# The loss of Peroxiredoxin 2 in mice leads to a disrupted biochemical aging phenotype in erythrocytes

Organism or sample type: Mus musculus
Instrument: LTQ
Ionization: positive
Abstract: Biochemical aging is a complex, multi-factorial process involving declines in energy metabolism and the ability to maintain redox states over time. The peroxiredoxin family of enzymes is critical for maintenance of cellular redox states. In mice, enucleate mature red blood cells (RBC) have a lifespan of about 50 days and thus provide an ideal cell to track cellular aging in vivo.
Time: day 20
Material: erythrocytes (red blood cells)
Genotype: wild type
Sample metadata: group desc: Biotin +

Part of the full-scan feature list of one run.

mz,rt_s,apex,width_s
856.4,365,1.2e4,4
263.3,365,1.2e4,4
768.7,365,1.1e4,3
918.4,365,8.3e3,2
490.2,365,4.1e4,4
390.3,365,4.0e4,2
780.5,365,3.6e4,4
133.1,365,2.9e4,4
818.4,365,2.9e4,14
770.3,365,2.7e4,5
489.6,365,2.1e4,3
718.4,365,2.0e4,5
646.0,365,1.8e4,6
233.2,365,1.7e4,4
287.1,365,1.7e4,6
662.1,365,1.7e4,3
663.1,365,1.7e4,2
247.2,365,1.6e4,5
266.3,365,1.5e4,5
863.5,365,1.3e4,4
710.6,365,1.2e4,5
678.7,365,1.0e4,3
774.4,366,4.8e4,5
413.3,366,4.8e4,4
383.4,366,4.7e4,24
832.7,366,3.9e4,3
825.3,366,3.8e4,4
672.4,366,3.1e4,2
807.2,366,3.0e4,3
827.6,366,2.8e4,4
322.3,366,2.7e4,6
747.5,366,2.6e4,8
367.4,366,2.6e4,7
389.4,366,2.6e4,5
361.4,366,2.6e4,4
691.0,366,2.5e4,2
844.8,366,2.5e4,5
771.3,366,2.2e4,4
730.5,366,2.2e4,5
847.7,366,2.2e4,4
293.2,366,2.0e4,4
363.1,366,1.8e4,11
735.8,366,1.8e4,5
614.4,366,1.6e4,2
578.1,366,1.6e4,5
341.3,366,1.5e4,3
761.4,366,1.4e4,2
667.9,366,1.2e4,3
443.3,366,1.1e4,8
906.4,366,1.0e4,3
819.3,366,6.1e4,4
647.0,366,5.2e4,3
431.3,366,4.2e4,3
834.8,366,3.8e4,4
842.7,366,3.6e4,3
405.3,366,3.3e4,5
733.5,366,3.2e4,4
381.3,366,3.0e4,5
896.4,366,2.6e4,7
652.2,366,2.5e4,2
845.7,366,2.2e4,4
839.0,366,2.1e4,6
848.2,366,2.0e4,4
321.4,366,2.0e4,4
885.2,366,1.8e4,4
719.9,366,1.8e4,4
635.4,366,1.7e4,3
769.4,366,1.6e4,3
463.6,366,1.5e4,4
680.4,366,1.3e4,2
855.9,366,1.0e4,2
323.3,366,4.5e4,5
425.1,366,3.9e4,2
843.4,366,2.8e4,4
824.5,366,2.7e4,6
703.4,366,2.7e4,2
725.8,366,2.7e4,4
469.1,366,2.5e4,4
902.5,366,1.5e4,13
873.2,366,1.5e4,6
543.4,366,1.5e4,5
238.3,366,1.3e4,2
483.5,366,1.3e4,4
497.2,366,1.2e4,5
516.4,366,9.8e3,5
317.7,366,9.2e3,3
475.3,366,9.2e3,3
776.4,367,3.6e4,5
691.3,367,2.6e4,7
646.5,367,2.4e4,4
547.3,367,2.4e4,6
344.2,367,2.2e4,4
496.3,367,2.1e4,4
228.2,367,2.0e4,6
797.3,367,1.7e4,4
310.3,367,1.7e4,5
876.5,367,1.5e4,7
731.6,367,1.5e4,3
864.2,367,1.4e4,4
343.3,367,1.4e4,7
684.8,367,1.0e4,4
746.4,367,4.0e4,2
433.9,367,3.9e4,4
681.3,367,3.3e4,6
218.1,367,3.2e4,5
447.3,367,2.7e4,11
701.7,367,2.1e4,2
823.3,367,2.0e4,3
886.6,367,1.6e4,3
570.1,367,1.4e4,4
888.1,367,1.3e4,6
524.4,368,3.1e4,3
540.4,368,2.9e4,7
241.1,368,1.9e4,6
451.2,368,1.7e4,5
538.1,368,1.6e4,3
791.3,368,1.3e4,8
482.0,368,1.3e4,3
430.3,368,1.3e4,8
600.2,368,1.1e4,4
897.3,368,1.1e4,7
659.6,368,4.1e4,2
337.0,368,3.5e4,8
218.9,368,3.1e4,4
775.4,368,3.0e4,8
387.3,368,2.7e4,11
898.5,368,2.6e4,6
833.3,368,2.4e4,2
232.9,368,2.0e4,4
901.5,368,1.8e4,2
283.2,368,1.8e4,8
525.2,368,1.7e4,4
319.6,368,1.6e4,4
264.1,368,1.4e4,6
480.4,368,1.3e4,4
923.5,368,1.2e4,7
520.3,368,9.6e3,4
223.1,368,5.6e4,15
527.1,368,4.3e4,7
332.7,368,3.6e4,4
637.3,368,3.3e4,3
480.0,368,2.5e4,4
875.5,368,2.3e4,3
240.1,368,2.2e4,14
703.0,368,2.2e4,2
222.0,368,2.1e4,6
346.0,368,1.8e4,6
472.3,368,1.6e4,7
682.7,368,1.4e4,4
506.3,368,1.3e4,4
491.9,368,1.3e4,4
737.5,368,1.3e4,5
460.3,368,1.1e4,9
392.1,369,6.2e4,16
331.7,369,3.3e4,4
616.1,369,2.8e4,2
215.1,369,2.5e4,7
836.3,369,2.4e4,4
345.2,369,2.1e4,14
249.1,369,2.1e4,15
586.3,369,2.0e4,8
844.4,369,1.8e4,4
380.2,369,1.6e4,12
243.1,369,1.6e4,9
352.3,369,1.5e4,13
889.4,369,1.2e4,4
694.3,369,1.2e4,4
768.3,369,1.2e4,4
558.4,369,1.1e4,2
900.9,369,9.1e3,2
304.9,369,3.7e4,4
483.3,369,3.6e4,2
428.1,369,3.5e4,4
385.3,369,3.4e4,8
191.1,369,2.8e4,9
615.4,369,2.7e4,4
892.4,369,2.2e4,3
336.2,369,2.2e4,11
652.6,369,2.1e4,4
797.8,369,1.9e4,3
341.1,369,1.5e4,4
493.2,369,1.2e4,8
609.8,369,1.2e4,3
601.3,369,1.2e4,3
687.3,369,1.2e4,6
593.5,370,5.9e4,2
312.4,370,5.7e4,3
404.4,370,3.1e4,5
265.1,370,2.5e4,7
738.5,370,2.4e4,3
314.3,370,2.3e4,9
780.2,370,1.9e4,4
568.5,370,1.8e4,4
649.2,370,1.8e4,7
242.1,370,1.8e4,26
291.1,370,1.7e4,17
277.2,370,1.6e4,2
317.2,370,1.6e4,7
566.5,370,1.5e4,4
508.3,370,1.4e4,7
